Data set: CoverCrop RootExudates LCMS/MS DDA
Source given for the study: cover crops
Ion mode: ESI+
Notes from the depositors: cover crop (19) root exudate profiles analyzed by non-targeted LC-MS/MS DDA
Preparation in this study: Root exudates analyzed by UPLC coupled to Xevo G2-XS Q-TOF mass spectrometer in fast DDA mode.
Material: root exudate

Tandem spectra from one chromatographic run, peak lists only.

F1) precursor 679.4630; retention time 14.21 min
strong (>30%): 677.430 605.412 594.384 497.311 432.263 428.774 381.274 371.250 361.219 322.203 267.164 249.188 233.174 186.122 176.133 165.100 151.087 125.132 100.112

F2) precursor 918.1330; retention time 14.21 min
strong (>30%): 918.134
weak (<5%): 910.533 901.651 884.387 873.580 854.702 851.588 788.469 768.461 704.484 702.125 674.237 662.556 631.703 615.229 436.193 434.291 427.235

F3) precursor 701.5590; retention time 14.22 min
strong (>30%): 701.551 480.439
medium (5-30%): 654.355 647.291 616.229 603.435 581.592 563.889 511.334 483.310 473.542 416.743 391.208 249.108 238.169 133.083

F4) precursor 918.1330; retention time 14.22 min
strong (>30%): 918.131
weak (<5%): 911.045 878.929 878.052 846.103 797.322 767.620 706.879 661.376 629.443 627.634 618.927 575.938 489.348 382.148 197.046 171.061

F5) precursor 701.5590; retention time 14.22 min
strong (>30%): 701.566
medium (5-30%): 683.450 682.793 665.496 661.449 618.970 601.444 593.419 563.381 559.455 527.443 516.059 503.324 480.715 470.895 450.374 446.133 421.255 381.288 225.014 217.199 215.159 191.101 167.076 117.090 117.032

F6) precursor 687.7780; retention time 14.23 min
strong (>30%): 675.368 667.430 645.438 587.909 505.010 357.066 356.061 326.276 133.089
medium (5-30%): 676.145 659.768 658.482 387.200 380.749 373.091 366.767 321.242 253.220 171.107 99.077 74.095

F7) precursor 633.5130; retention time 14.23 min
strong (>30%): 633.510
weak (<5%): 609.406 593.471 589.580 571.422 545.463 542.446 529.441 517.712 468.800 451.997 447.296 446.331 419.145 407.051 344.961 341.224 321.245 301.208 239.153 176.134 155.072 71.006

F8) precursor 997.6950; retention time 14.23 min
strong (>30%): 997.682
medium (5-30%): 746.502
weak (<5%): 995.199 979.075 841.499 826.632 699.809 674.271 661.681 479.016 328.249 133.084

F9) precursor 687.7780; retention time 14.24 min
strong (>30%): 682.320 678.918 670.571 670.505 661.398 651.527 644.546 626.414 613.188 569.398 566.066 540.766 539.845 537.659 502.942 381.208 365.122 353.216 342.999 330.134 328.263 327.257 314.758 301.196 254.177 205.081 181.091 133.082 113.063

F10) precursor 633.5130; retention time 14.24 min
strong (>30%): 633.510
weak (<5%): 621.817 620.911 617.260 607.358 518.490 404.229 377.274 377.258 363.364 312.138 291.207 289.215 201.148

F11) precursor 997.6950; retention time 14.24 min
strong (>30%): 997.683
weak (<5%): 989.681 980.174 935.673 917.041 886.500 856.212 855.228 835.259 795.805 795.203 794.583 752.456 723.492 683.419 660.498 622.461 599.383 522.736 447.114 446.118 423.104 395.221 371.108 368.758 318.200 253.163 145.101

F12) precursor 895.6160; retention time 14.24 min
strong (>30%): 895.617
weak (<5%): 880.493 839.538 832.714 811.847 811.580 811.554 808.916 808.696 766.494 675.100 658.059 656.344 644.512 583.627 424.226 385.729 372.096 370.316 312.268 155.175 99.076

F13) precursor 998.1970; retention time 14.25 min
strong (>30%): 998.186
weak (<5%): 917.635 917.274 844.627 775.844 728.027 687.809 678.791 672.775 621.079 417.142 117.090

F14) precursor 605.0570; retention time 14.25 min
strong (>30%): 605.065
medium (5-30%): 559.407 547.091 482.941 478.434 473.339 459.341 395.349 290.083 125.136
weak (<5%): 311.297

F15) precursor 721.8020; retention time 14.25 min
strong (>30%): 721.798
medium (5-30%): 715.962 714.633 704.759 703.574 693.951 678.453 665.422 660.578 659.522 623.504 598.499 565.308 562.375 519.400 509.233 505.358 384.206 261.164 259.245 257.135 217.089

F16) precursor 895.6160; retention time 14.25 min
strong (>30%): 895.613
medium (5-30%): 369.377
weak (<5%): 888.249 881.389 878.786 846.073 845.080 840.865 812.481 798.560 717.360 680.741 679.667 531.511 515.485 426.780 369.291 278.193 272.196 233.168 101.065

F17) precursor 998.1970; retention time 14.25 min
strong (>30%): 998.186
weak (<5%): 956.104 947.613 933.004 907.584 899.449 897.554 856.306 854.443 853.594 830.536 761.365 741.531 728.486 714.335 689.417 672.532 638.122 519.145 496.958 491.314 445.129 371.094 355.079 194.137 114.977

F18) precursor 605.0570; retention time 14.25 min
strong (>30%): 600.059 594.059 573.440 570.536 564.965 538.349 482.808 450.003 412.259 395.391 391.074 353.723 321.259 265.119 229.189 220.174 201.129 167.109 100.118

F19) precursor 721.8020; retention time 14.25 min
strong (>30%): 692.133 665.449 631.449 622.387 621.399 599.537 562.093 397.268 389.314 293.058 113.130

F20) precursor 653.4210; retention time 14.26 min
strong (>30%): 651.879 649.685 636.569 618.583 616.279 613.405 606.466 573.446 571.342 557.860 546.854 495.817 488.440 432.187 427.264 403.266 383.197 370.330 368.277 356.254 315.198 279.247 269.238 259.183 243.154
medium (5-30%): 616.055 594.512 591.572 476.750 160.120

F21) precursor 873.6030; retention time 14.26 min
strong (>30%): 873.603
weak (<5%): 847.512 845.580 835.361 722.505 706.429 703.914 683.227 673.127 611.087 411.240 319.174 275.930 186.137 151.146 139.113

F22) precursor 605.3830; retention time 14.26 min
strong (>30%): 595.818 587.921 587.532 561.524 559.355 521.326 496.057 479.106 432.264 409.242 405.195 400.299 362.991 317.071 235.805 155.138

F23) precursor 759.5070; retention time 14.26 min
strong (>30%): 751.428 731.470 727.444 697.648 697.446 685.789 668.434 649.935 647.421 641.466 635.443 612.402 602.426 593.389 585.360 582.130 564.396 520.333 492.314 483.800 469.789 463.278 442.304 432.082 353.204 344.201 237.140 214.781 131.107 129.091

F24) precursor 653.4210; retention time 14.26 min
strong (>30%): 619.465 617.525 609.380 608.555 608.416 608.385 607.371 591.604 591.506 571.350 564.441 526.437 485.210 436.261 409.400 371.175 339.304 305.053 203.165 185.112 102.053

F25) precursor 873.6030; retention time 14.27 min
strong (>30%): 873.599
weak (<5%): 872.029 869.244 829.038 825.548 810.063 793.095 780.842 721.819 706.681 647.428 628.899 615.436 596.909 596.432 587.064 568.894 529.498 391.283 99.076

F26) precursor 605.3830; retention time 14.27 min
strong (>30%): 594.006 590.883 588.501 588.449 587.478 567.477 522.973 507.896 491.439 477.266 465.280 453.181 351.231 323.187 278.087 263.166 259.011

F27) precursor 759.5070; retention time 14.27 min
strong (>30%): 755.623 750.500 718.535 697.620 614.394 523.313 491.325 476.297 395.233 386.191 367.127 360.214 331.190 329.240 296.235 282.065 267.193 89.061
medium (5-30%): 707.454 697.458 586.893

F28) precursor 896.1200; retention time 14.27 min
strong (>30%): 896.114
weak (<5%): 882.160 879.639 865.841 865.038 851.660 845.068 838.623 815.913 812.565 777.139 772.167 767.835 749.489 739.517 722.159 709.458 631.487 601.468 556.061 504.848 493.330 483.224 467.157 459.500 441.285 441.261 391.295 312.981 311.342 252.122 223.061

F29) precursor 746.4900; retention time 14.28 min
strong (>30%): 746.498
medium (5-30%): 301.208 281.060
weak (<5%): 743.059 732.459 718.216 718.195 698.960 567.717 552.513 465.461 437.665 416.036 344.302 235.154 178.113 99.081 83.076

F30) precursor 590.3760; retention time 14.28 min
strong (>30%): 572.549 566.131 563.353 556.810 531.494 526.454 503.405 496.349 457.225 391.295 368.313 366.092 325.329 280.263 279.208 279.173 196.098 195.102 110.099 109.102

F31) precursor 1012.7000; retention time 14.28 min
strong (>30%): 1012.687
weak (<5%): 947.352 896.126 894.608 842.932 839.249 746.007 725.451 713.655 688.272 636.959 374.263 102.085

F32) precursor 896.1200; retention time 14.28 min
strong (>30%): 896.116
weak (<5%): 879.000 869.567 867.201 854.951 852.585 815.685 815.594 809.829 774.461 751.711 710.332 707.477 621.414 609.400 556.501 386.478 292.885 283.299 220.171

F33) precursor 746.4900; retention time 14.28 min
strong (>30%): 746.494
medium (5-30%): 709.138
weak (<5%): 712.504 675.250 661.559 638.433 635.381 629.635 547.312 545.334 520.514 519.800 489.332 468.387 434.801 415.277 383.268 251.195 244.157 213.159 99.087 99.073 89.058

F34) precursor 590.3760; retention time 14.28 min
strong (>30%): 579.208 572.454 556.278 550.427 530.431 508.961 479.237 436.201 411.225 305.069 280.275 277.194 265.137 243.138 151.098 137.134

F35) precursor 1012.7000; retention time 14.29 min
strong (>30%): 1012.685
medium (5-30%): 381.265 225.266
weak (<5%): 994.366 877.331 869.650 844.613 770.835 746.449 739.452 673.464 638.098 532.248 292.213

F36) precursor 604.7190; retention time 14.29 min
strong (>30%): 542.360 529.832 445.283 344.708 283.170 223.056 191.179 175.127 159.070 60.054

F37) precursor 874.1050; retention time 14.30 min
strong (>30%): 874.106
weak (<5%): 845.619 845.581 791.992 739.425 732.556 731.827 731.490 713.433 663.055 601.536 599.439 527.369 520.384 501.302 252.157 233.165 162.066

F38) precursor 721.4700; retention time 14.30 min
strong (>30%): 692.991 678.398 193.123
medium (5-30%): 714.980 676.349 673.433 639.401 622.488 621.454 583.106 579.129 551.380 471.239 418.790 388.293 338.806 313.279 288.325

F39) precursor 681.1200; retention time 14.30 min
strong (>30%): 668.437 663.641 655.314 636.468 622.496 621.423 619.410 603.401 599.167 548.852 519.334 505.343 490.816 488.309 487.328 410.255 403.741 381.951 381.240 351.731 344.704 344.693 258.144 218.168 186.124 157.107 137.134

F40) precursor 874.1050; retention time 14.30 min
strong (>30%): 874.101
weak (<5%): 859.193 858.861 852.782 851.374 845.082 844.560 720.316 718.466 707.466 705.408 676.820 643.710 614.465 609.699 603.569 590.396 539.225 476.946 470.249 468.795 449.273 438.240 429.099 421.265 173.088 67.054
